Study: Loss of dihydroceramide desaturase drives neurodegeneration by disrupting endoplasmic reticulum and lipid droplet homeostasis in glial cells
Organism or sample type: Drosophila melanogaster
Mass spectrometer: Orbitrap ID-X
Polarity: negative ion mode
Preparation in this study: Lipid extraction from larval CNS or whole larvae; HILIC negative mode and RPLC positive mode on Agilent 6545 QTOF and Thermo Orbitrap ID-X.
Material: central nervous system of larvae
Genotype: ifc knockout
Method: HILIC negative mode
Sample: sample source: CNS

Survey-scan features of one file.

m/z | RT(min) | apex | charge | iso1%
94.980 | 1.05 | 1.2e5 | - | -
299.259 | 1.05 | 1.2e5 | - | -
121.029 | 1.05 | 1.1e5 | - | -
373.045 | 1.05 | 1.0e5 | - | -
240.059 | 1.05 | 9.1e4 | - | -
220.147 | 1.05 | 8.3e4 | - | -
221.155 | 1.05 | 7.1e4 | - | -
189.113 | 1.05 | 6.3e4 | - | -
128.035 | 1.05 | 6.0e4 | - | -
88.040 | 1.05 | 6.0e4 | - | -
145.050 | 1.05 | 5.6e4 | - | -
103.040 | 1.05 | 5.6e4 | - | -
68.014 | 1.05 | 5.5e4 | - | -
76.970 | 1.05 | 5.5e4 | - | -
71.067 | 1.05 | 5.3e4 | - | -
95.980 | 1.05 | 5.3e4 | - | -
250.145 | 1.05 | 5.3e4 | - | -
99.020 | 1.05 | 5.1e4 | - | -
326.270 | 1.05 | 5.1e4 | - | -
159.102 | 1.05 | 5.0e4 | - | -
178.051 | 1.05 | 4.8e4 | - | -
655.422 | 1.05 | 4.4e4 | - | -
117.055 | 1.05 | 4.3e4 | - | -
243.124 | 1.05 | 4.2e4 | - | -
171.066 | 1.05 | 3.9e4 | - | -
223.025 | 1.05 | 3.9e4 | - | -
89.024 | 1.05 | 3.9e4 | - | -
121.041 | 1.05 | 3.9e4 | - | -
101.061 | 1.05 | 3.6e4 | - | -
161.082 | 1.05 | 3.6e4 | - | -
566.550 | 1.05 | 3.5e4 | - | -
135.045 | 1.05 | 3.4e4 | - | -
97.041 | 1.05 | 3.4e4 | - | -
74.025 | 1.05 | 3.2e4 | - | -
169.087 | 1.05 | 3.0e4 | - | -
395.244 | 1.05 | 3.0e4 | - | -
241.057 | 1.05 | 2.9e4 | - | -
91.029 | 1.05 | 2.9e4 | - | -
109.942 | 1.05 | 2.9e4 | - | -
151.040 | 1.05 | 2.8e4 | - | -
83.024 | 1.05 | 2.8e4 | - | -
87.009 | 1.05 | 2.7e4 | - | -
85.029 | 1.05 | 2.5e4 | - | -
818.556 | 1.08 | 1.4e5 | - | -
233.104 | 1.08 | 9.6e4 | - | -
225.008 | 1.08 | 3.4e4 | - | -
98.025 | 1.08 | 3.4e4 | - | -
116.928 | 1.08 | 3.4e4 | - | -
226.181 | 1.11 | 3.5e4 | - | -
147.066 | 1.11 | 2.7e4 | - | -
792.541 | 1.13 | 1.4e5 | 1 | 44
790.525 | 1.13 | 1.2e5 | 1 | 47
129.056 | 1.13 | 1.0e5 | - | -
239.051 | 1.13 | 4.1e4 | - | -
764.509 | 1.13 | 3.2e4 | - | -
114.936 | 1.13 | 3.1e4 | - | -
203.065 | 1.16 | 3.4e5 | - | -
68.014 | 1.16 | 5.4e4 | - | -
85.029 | 1.16 | 3.9e4 | - | -
452.279 | 1.19 | 1.0e5 | - | -
159.083 | 1.19 | 3.7e4 | - | -
97.041 | 1.19 | 3.4e4 | - | -
91.022 | 1.22 | 1.7e5 | - | -
166.054 | 1.22 | 1.6e5 | 1 | 4
75.008 | 1.22 | 1.1e5 | - | -
87.009 | 1.22 | 7.4e4 | - | -
91.021 | 1.22 | 4.1e4 | - | -
187.098 | 1.22 | 4.0e4 | - | -
73.029 | 1.22 | 2.4e4 | - | -
89.024 | 1.25 | 3.7e5 | - | -
128.035 | 1.25 | 3.3e5 | - | -
128.034 | 1.25 | 6.1e4 | - | -
171.066 | 1.25 | 3.6e4 | - | -
114.020 | 1.25 | 3.3e4 | - | -
116.035 | 1.25 | 2.7e4 | - | -
115.004 | 1.28 | 3.5e4 | - | -
129.019 | 1.28 | 2.9e4 | - | -
74.025 | 1.28 | 2.9e4 | - | -
75.009 | 1.37 | 6.2e4 | 1 | 9
109.041 | 1.40 | 2.6e4 | 1 | 10
104.025 | 1.43 | 4.5e4 | - | -
126.905 | 1.46 | 4.3e4 | - | -
108.996 | 1.46 | 2.9e4 | - | -
109.041 | 1.49 | 4.2e4 | 1 | 6
163.033 | 1.49 | 2.5e4 | - | -
91.030 | 1.52 | 6.6e4 | 1 | 6
165.019 | 1.55 | 6.9e5 | 1 | 1
116.928 | 1.55 | 7.7e4 | - | -
114.936 | 1.55 | 7.1e4 | - | -
121.029 | 1.55 | 5.9e4 | 1 | 7
68.014 | 1.55 | 2.6e4 | - | -
166.054 | 1.58 | 1.8e5 | 1 | 5
165.017 | 1.58 | 9.5e4 | 1 | 7
135.945 | 1.58 | 9.1e4 | - | -
689.562 | 1.58 | 6.3e4 | 1 | 41
661.530 | 1.61 | 1.2e5 | 1 | 33
116.928 | 1.64 | 1.3e5 | - | -
87.009 | 1.64 | 4.0e4 | - | -
127.076 | 1.67 | 2.9e4 | - | -
92.025 | 1.67 | 2.8e4 | - | -
157.051 | 1.67 | 2.6e4 | 1 | 18
89.024 | 1.70 | 1.6e5 | - | -
171.066 | 1.70 | 1.6e5 | 1 | 5
166.054 | 1.73 | 2.1e5 | - | -
116.928 | 1.73 | 1.9e5 | - | -
93.009 | 1.73 | 1.9e5 | 1 | 4
135.945 | 1.73 | 1.3e5 | 1 | 2
112.985 | 1.73 | 1.2e5 | - | -
83.025 | 1.73 | 1.2e5 | 1 | 2
171.066 | 1.73 | 1.1e5 | 1 | 7
126.905 | 1.73 | 9.4e4 | - | -
114.936 | 1.73 | 9.1e4 | 1 | 2
91.030 | 1.73 | 6.1e4 | - | -
119.025 | 1.73 | 2.9e4 | - | -
90.010 | 1.73 | 2.7e4 | 1 | 8
121.041 | 1.73 | 2.6e4 | 1 | 7
116.025 | 1.73 | 2.6e4 | - | -
90.028 | 1.79 | 2.7e5 | - | -
90.027 | 1.79 | 6.2e4 | - | -
213.012 | 1.79 | 5.6e4 | - | -
91.029 | 1.79 | 4.8e4 | - | -
117.019 | 1.79 | 4.5e4 | - | -
103.040 | 1.82 | 1.0e5 | - | -
191.020 | 1.82 | 2.5e4 | - | -
91.022 | 1.85 | 1.7e5 | - | -
76.970 | 1.85 | 2.6e4 | - | -
112.985 | 1.88 | 5.4e4 | - | -
99.020 | 1.88 | 4.2e4 | - | -
128.035 | 1.91 | 6.3e5 | 1 | 5
128.034 | 1.94 | 1.1e5 | 1 | 5
99.020 | 2.03 | 4.0e4 | - | -
97.041 | 2.03 | 2.7e4 | - | -
111.020 | 2.06 | 6.3e4 | - | -
91.030 | 2.06 | 5.1e4 | 1 | 4
94.981 | 2.12 | 4.0e5 | - | -
88.040 | 2.12 | 3.2e4 | - | -
93.009 | 2.19 | 1.0e5 | 1 | 4
80.917 | 2.19 | 3.0e4 | - | -
80.917 | 2.28 | 4.5e4 | - | -
88.040 | 2.28 | 3.5e4 | - | -
78.919 | 2.28 | 3.3e4 | - | -
116.928 | 2.31 | 1.1e5 | - | -
166.054 | 2.34 | 1.2e5 | 1 | 4
99.020 | 2.34 | 3.9e4 | - | -
91.022 | 2.37 | 1.3e5 | - | -
114.936 | 2.37 | 3.7e4 | - | -
283.264 | 2.40 | 1.5e5 | 1 | 15
194.906 | 2.40 | 4.0e4 | - | -
281.249 | 2.40 | 3.1e4 | - | -
93.001 | 2.40 | 2.6e4 | - | -
116.928 | 2.43 | 1.3e5 | - | -
83.025 | 2.49 | 6.3e4 | - | -
134.047 | 2.49 | 2.7e4 | 1 | 6
134.894 | 2.52 | 9.3e4 | - | -
126.905 | 2.52 | 6.6e4 | - | -
194.906 | 2.52 | 4.7e4 | - | -
97.041 | 2.52 | 2.6e4 | - | -
93.009 | 2.65 | 1.1e5 | - | -
136.892 | 2.65 | 6.7e4 | - | -
134.895 | 2.68 | 2.2e5 | - | -
112.985 | 2.68 | 5.9e4 | - | -
135.945 | 2.68 | 4.4e4 | - | -
68.014 | 2.68 | 3.1e4 | - | -
97.041 | 2.68 | 2.9e4 | - | -
208.935 | 2.71 | 3.8e4 | - | -
136.892 | 2.74 | 6.3e4 | - | -
112.985 | 2.77 | 6.5e4 | - | -
83.025 | 2.77 | 5.4e4 | - | -
330.919 | 2.77 | 2.8e4 | - | -
196.065 | 2.77 | 2.7e4 | 1 | 6
94.981 | 2.80 | 2.8e5 | - | -
93.009 | 2.80 | 1.1e5 | 1 | 4
279.039 | 2.83 | 5.3e4 | 1 | 8
92.928 | 2.83 | 2.8e4 | - | -
96.970 | 2.86 | 1.6e5 | - | -
96.969 | 2.86 | 3.5e4 | - | -
98.967 | 2.92 | 7.1e4 | - | -
246.057 | 2.92 | 4.1e4 | - | -
135.031 | 2.95 | 3.9e4 | 1 | 3
94.981 | 2.99 | 2.3e5 | - | -
96.970 | 3.02 | 1.9e5 | - | -
114.936 | 3.02 | 3.1e4 | - | -
136.892 | 3.05 | 3.2e4 | - | -
93.009 | 3.08 | 1.1e5 | - | -
96.970 | 3.14 | 2.0e5 | - | -
135.945 | 3.17 | 2.8e4 | - | -
126.905 | 3.21 | 4.6e4 | - | -
94.981 | 3.24 | 2.1e5 | - | -
83.025 | 3.27 | 5.1e4 | - | -
96.970 | 3.30 | 1.7e5 | - | -
112.985 | 3.30 | 6.9e4 | - | -
97.041 | 3.30 | 2.6e4 | - | -
128.035 | 3.33 | 4.7e4 | - | -
164.071 | 3.36 | 6.7e4 | 1 | 13
93.009 | 3.43 | 1.2e5 | - | -
164.072 | 3.43 | 1.0e5 | 1 | 9
98.967 | 3.43 | 8.6e4 | 1 | 1
126.905 | 3.43 | 5.1e4 | - | -
83.025 | 3.43 | 4.4e4 | - | -
68.014 | 3.43 | 2.6e4 | - | -
